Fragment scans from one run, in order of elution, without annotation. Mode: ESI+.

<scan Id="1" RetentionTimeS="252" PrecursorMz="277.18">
<mz_array>55.055 67.055 69.071 79.055 81.071 83.086 93.070 95.086 105.070 107.086 109.065 109.102 111.044 119.086 121.102 133.101 135.117 137.060 138.063 147.117 149.133 161.096</mz_array>
<intensity_array>7 13 9 11 23 5 22 15 7 15 7 8 11 7 15 9 14 100 6 10 8 5</intensity_array>
</scan>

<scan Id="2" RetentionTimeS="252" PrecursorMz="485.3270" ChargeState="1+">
<mz_array>81.070 95.086 107.086 109.101 119.086 121.101 133.101 145.101 147.117 161.132 173.132 175.148 187.148 189.164 191.143 197.132 205.159 215.143 233.153 421.311 439.322 485.329</mz_array>
<intensity_array>24 70 34 30 59 43 27 29 30 30 30 28 82 36 28 23 54 39 100 24 63 81</intensity_array>
</scan>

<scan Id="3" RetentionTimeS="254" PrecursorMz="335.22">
<mz_array>69.070 81.070 93.070 95.086 105.070 107.086 109.101 119.086 121.102 133.101 135.080 135.117 145.101 147.117 149.024 149.096 159.117 161.132 173.133 235.133 263.128 335.219</mz_array>
<intensity_array>8 17 14 17 11 17 9 17 13 14 9 8 9 9 8 8 9 8 7 9 15 100</intensity_array>
</scan>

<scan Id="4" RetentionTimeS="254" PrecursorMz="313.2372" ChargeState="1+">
<mz_array>55.055 67.055 69.070 79.055 81.070 83.050 83.086 93.070 95.086 97.065 97.102 105.070 107.086 109.101 119.086 121.101 123.080 125.096 133.101 135.117 137.096 139.112</mz_array>
<intensity_array>28 60 74 43 72 20 29 81 80 24 39 17 47 50 44 100 20 19 20 28 68 46</intensity_array>
</scan>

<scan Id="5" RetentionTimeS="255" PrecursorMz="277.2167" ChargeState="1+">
<mz_array>55.055 67.055 69.071 79.055 81.071 83.086 91.055 93.070 95.086 105.070 107.086 109.102 119.086 121.102 133.102 135.117 137.060 137.096 145.101 147.117 149.133 277.217</mz_array>
<intensity_array>25 66 47 54 88 23 24 100 69 25 79 49 36 94 36 94 29 19 18 25 40 48</intensity_array>
</scan>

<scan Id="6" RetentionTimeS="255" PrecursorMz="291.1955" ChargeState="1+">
<mz_array>57.034 67.055 79.055 81.070 91.055 93.070 95.086 105.070 107.086 109.065 117.070 119.086 121.101 131.086 133.101 135.080 145.101 149.096 161.096 217.159 273.185 291.195</mz_array>
<intensity_array>39 37 35 53 35 48 39 53 39 45 30 48 28 100 29 78 50 35 26 27 29 41</intensity_array>
</scan>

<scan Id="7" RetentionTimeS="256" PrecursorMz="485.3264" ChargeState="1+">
<mz_array>81.070 95.086 107.086 109.102 119.086 121.101 133.101 145.101 147.117 159.117 161.133 173.133 175.149 187.148 189.164 191.143 205.159 215.144 233.154 421.312 439.321 485.331</mz_array>
<intensity_array>34 72 42 40 79 37 37 37 35 36 34 49 42 85 37 28 59 33 72 29 32 100</intensity_array>
</scan>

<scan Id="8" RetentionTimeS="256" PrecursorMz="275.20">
<mz_array>55.055 67.055 69.071 79.055 81.070 91.055 93.070 95.086 105.070 107.086 109.101 119.086 121.102 131.086 133.101 145.101 147.117 149.096 159.117 161.133 257.190 275.201</mz_array>
<intensity_array>21 23 22 19 42 44 32 33 63 30 17 66 21 28 76 31 67 17 27 18 17 100</intensity_array>
</scan>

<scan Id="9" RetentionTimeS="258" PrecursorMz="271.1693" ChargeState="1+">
<mz_array>55.055 57.034 67.055 79.055 81.070 117.070 119.086 135.081 145.101 159.081 160.084 173.096 185.096 197.096 211.112 215.143 253.159 271.169</mz_array>
<intensity_array>5 6 5 5 5 5 5 8 5 100 10 8 12 4 6 6 5 67</intensity_array>
</scan>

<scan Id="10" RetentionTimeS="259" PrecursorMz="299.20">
<mz_array>95.086 105.070 107.086 109.101 119.086 123.080 133.101 145.101 147.080 159.080 159.117 161.096 173.096 173.132 187.148 197.132 201.127 215.143 257.190 271.205 281.190 299.200</mz_array>
<intensity_array>26 15 20 23 16 15 19 17 26 17 17 24 67 30 34 23 21 35 17 24 15 100</intensity_array>
</scan>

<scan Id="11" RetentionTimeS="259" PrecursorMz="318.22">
<mz_array>93.070 95.086 97.065 107.086 109.065 109.101 119.086 121.065 121.101 133.101 135.081 145.101 147.080 161.096 173.096 175.112 185.132 187.148 189.127 229.159 265.195 283.206</mz_array>
<intensity_array>12 29 11 15 11 16 16 100 15 12 17 12 23 17 13 14 13 53 16 11 10 25</intensity_array>
</scan>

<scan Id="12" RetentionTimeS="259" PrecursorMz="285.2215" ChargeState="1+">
<mz_array>95.086 109.102 119.086 121.102 133.101 145.102 147.117 159.117 171.117 173.133 185.133 187.148 197.133 211.148 213.164 225.164 227.180 229.159 252.188 267.211 268.214 285.222</mz_array>
<intensity_array>18 17 15 15 15 15 18 16 16 22 15 14 16 36 14 18 24 20 26 100 20 100</intensity_array>
</scan>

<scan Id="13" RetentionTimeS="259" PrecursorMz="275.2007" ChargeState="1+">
<mz_array>55.055 67.055 69.071 79.055 81.071 83.086 91.055 93.070 95.086 105.070 107.086 109.102 119.086 121.101 131.086 133.101 145.101 147.117 149.096 159.117 161.133 275.201</mz_array>
<intensity_array>21 27 24 23 40 19 39 35 35 71 31 21 78 26 28 81 37 75 24 30 22 100</intensity_array>
</scan>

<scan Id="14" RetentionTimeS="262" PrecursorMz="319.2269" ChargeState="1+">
<mz_array>55.055 69.071 81.070 83.086 93.070 95.086 105.070 107.086 109.102 119.086 121.065 121.101 123.117 135.117 149.060 159.117 187.148 205.123 231.138 255.211 301.216 319.227</mz_array>
<intensity_array>31 52 42 57 32 85 29 43 65 33 64 74 42 37 44 35 38 39 32 38 30 100</intensity_array>
</scan>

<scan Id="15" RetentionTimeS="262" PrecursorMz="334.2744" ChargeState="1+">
<mz_array>81.070 91.055 95.086 105.070 134.096 150.091 162.091 186.185 190.123 226.217 227.220 316.264 334.274</mz_array>
<intensity_array>2 25 3 6 3 6 10 24 5 50 6 8 100</intensity_array>
</scan>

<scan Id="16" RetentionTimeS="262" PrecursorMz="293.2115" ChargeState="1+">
<mz_array>55.055 67.055 69.070 79.055 81.070 83.086 93.070 95.049 95.086 105.070 107.086 109.101 119.086 121.101 131.086 133.101 145.101 149.096 151.112 163.111 275.200 293.211</mz_array>
<intensity_array>33 47 26 39 66 29 48 100 50 36 56 32 34 30 28 38 32 56 45 46 36 26</intensity_array>
</scan>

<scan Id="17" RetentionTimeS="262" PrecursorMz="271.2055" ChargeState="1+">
<mz_array>81.070 93.070 95.086 105.070 107.086 109.101 119.086 131.085 133.101 145.101 161.132 169.101 171.117 173.132 197.132 199.148 225.164 227.179 229.195 243.174 253.195 271.205</mz_array>
<intensity_array>24 17 29 56 18 25 33 20 27 36 22 18 51 16 20 20 41 43 60 51 68 100</intensity_array>
</scan>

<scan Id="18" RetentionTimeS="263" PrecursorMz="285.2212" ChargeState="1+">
<mz_array>63.886 107.086 121.101 145.101 159.117 169.101 171.117 173.132 183.117 185.132 187.148 197.132 201.164 211.148 213.164 225.164 227.179 229.158 252.187 267.211 268.214 285.221</mz_array>
<intensity_array>12 9 9 11 11 9 12 15 8 9 10 13 11 32 15 13 20 14 25 100 17 77</intensity_array>
</scan>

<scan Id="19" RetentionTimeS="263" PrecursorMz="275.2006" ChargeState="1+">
<mz_array>55.055 67.055 69.070 79.055 81.070 91.055 93.070 95.086 105.070 107.049 107.086 119.086 121.101 131.085 133.101 145.101 147.117 149.096 159.117 161.133 173.132 275.200</mz_array>
<intensity_array>27 28 23 29 34 37 31 31 68 27 32 63 20 30 64 30 73 34 30 22 22 100</intensity_array>
</scan>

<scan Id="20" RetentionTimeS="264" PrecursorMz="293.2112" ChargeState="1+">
<mz_array>55.055 57.071 67.055 79.055 81.070 83.086 85.065 91.055 93.070 95.050 95.086 97.102 105.070 107.049 107.086 109.101 119.086 121.101 133.101 137.096 149.096 163.112</mz_array>
<intensity_array>57 36 52 52 55 29 28 30 46 100 36 32 34 63 60 30 38 30 31 62 85 40</intensity_array>
</scan>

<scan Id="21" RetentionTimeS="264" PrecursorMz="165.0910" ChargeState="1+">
<mz_array>91.055 95.086 105.070 106.073 109.102 119.086 120.089 123.081 147.080 165.091</mz_array>
<intensity_array>9 9 76 5 8 100 8 25 8 15</intensity_array>
</scan>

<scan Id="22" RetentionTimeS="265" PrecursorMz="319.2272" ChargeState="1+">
<mz_array>81.071 93.070 95.086 105.070 107.086 109.102 119.086 121.101 123.117 131.086 133.102 135.117 145.101 149.133 157.101 159.117 161.133 165.091 171.117 177.092 185.133 241.196</mz_array>
<intensity_array>36 37 40 44 68 24 60 42 30 29 42 41 33 25 29 22 24 100 27 30 26 41</intensity_array>
</scan>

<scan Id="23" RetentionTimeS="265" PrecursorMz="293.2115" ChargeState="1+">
<mz_array>55.055 57.071 67.055 79.055 81.071 83.086 93.070 95.050 95.086 97.102 105.070 107.050 107.086 109.102 119.086 121.102 125.096 133.102 137.096 149.096 163.112 275.201</mz_array>
<intensity_array>51 24 46 32 48 26 33 100 21 23 26 47 46 21 35 28 27 31 43 69 48 23</intensity_array>
</scan>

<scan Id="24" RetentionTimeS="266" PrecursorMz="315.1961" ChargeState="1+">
<mz_array>93.070 95.086 107.086 119.086 121.102 133.101 135.081 145.101 149.096 157.101 159.117 161.096 163.076 171.117 175.112 185.133 199.112 213.128 255.174 269.190 297.185 315.195</mz_array>
<intensity_array>39 41 48 81 63 39 54 37 85 45 37 64 99 76 39 44 41 45 81 100 98 50</intensity_array>
</scan>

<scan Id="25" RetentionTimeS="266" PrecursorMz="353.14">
<mz_array>81.070 95.086 135.044 151.075 173.059 201.091 203.107 231.100 252.078 268.072 277.122 282.088 283.096 289.085 290.094 293.117 295.097 304.109 305.116 308.105 320.104 335.129</mz_array>
<intensity_array>16 14 100 46 14 47 22 15 39 26 19 30 34 16 15 14 14 48 35 19 19 17</intensity_array>
</scan>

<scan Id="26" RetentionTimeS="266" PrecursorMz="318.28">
<mz_array>69.070 81.071 93.070 95.086 105.070 107.086 109.101 119.086 121.101 123.117 131.086 133.101 135.117 145.101 165.091 170.190 171.117 185.133 241.195 300.269 301.272 318.279</mz_array>
<intensity_array>4 6 5 6 8 7 5 8 6 4 6 6 6 5 12 6 5 5 7 100 17 98</intensity_array>
</scan>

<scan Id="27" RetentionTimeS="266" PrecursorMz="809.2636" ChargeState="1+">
<mz_array>105.070 133.065 161.060 191.070 193.086 205.047 206.050 207.065 215.068 231.063 365.100 380.123</mz_array>
<intensity_array>5 10 33 9 6 100 6 7 7 6 5 12</intensity_array>
</scan>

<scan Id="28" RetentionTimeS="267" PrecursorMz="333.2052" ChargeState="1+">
<mz_array>93.070 95.086 105.070 107.086 109.101 119.086 121.101 131.085 133.101 135.080 135.117 145.101 149.096 161.096 165.091 171.117 173.132 219.138 255.174 273.184 315.195 333.204</mz_array>
<intensity_array>47 29 38 57 30 62 61 27 38 34 48 30 53 59 56 28 33 27 44 26 27 100</intensity_array>
</scan>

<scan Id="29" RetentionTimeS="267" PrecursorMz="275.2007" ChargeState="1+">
<mz_array>55.055 67.055 69.070 79.055 81.070 91.055 93.070 95.086 105.070 107.049 107.086 109.101 119.086 121.101 131.086 133.101 145.101 147.117 149.096 159.117 161.132 275.200</mz_array>
<intensity_array>31 37 23 30 39 42 39 32 70 29 43 25 67 21 30 68 30 66 34 28 26 100</intensity_array>
</scan>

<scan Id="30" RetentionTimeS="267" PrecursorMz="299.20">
<mz_array>81.070 93.070 95.086 105.070 107.086 119.086 121.101 131.085 133.101 145.101 157.101 159.117 161.096 173.132 183.116 187.148 197.132 215.143 239.179 257.190 281.189 299.200</mz_array>
<intensity_array>35 57 35 51 53 72 32 72 44 51 36 57 34 69 35 49 52 51 39 60 65 100</intensity_array>
</scan>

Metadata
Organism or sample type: Euphorbiaceae
MS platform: Q-Exactive Plus
Preparation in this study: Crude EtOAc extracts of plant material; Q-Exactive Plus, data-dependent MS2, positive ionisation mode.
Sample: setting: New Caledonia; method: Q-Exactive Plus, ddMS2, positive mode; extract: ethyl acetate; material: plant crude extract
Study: New Caledonian Euphorbiaceae part1
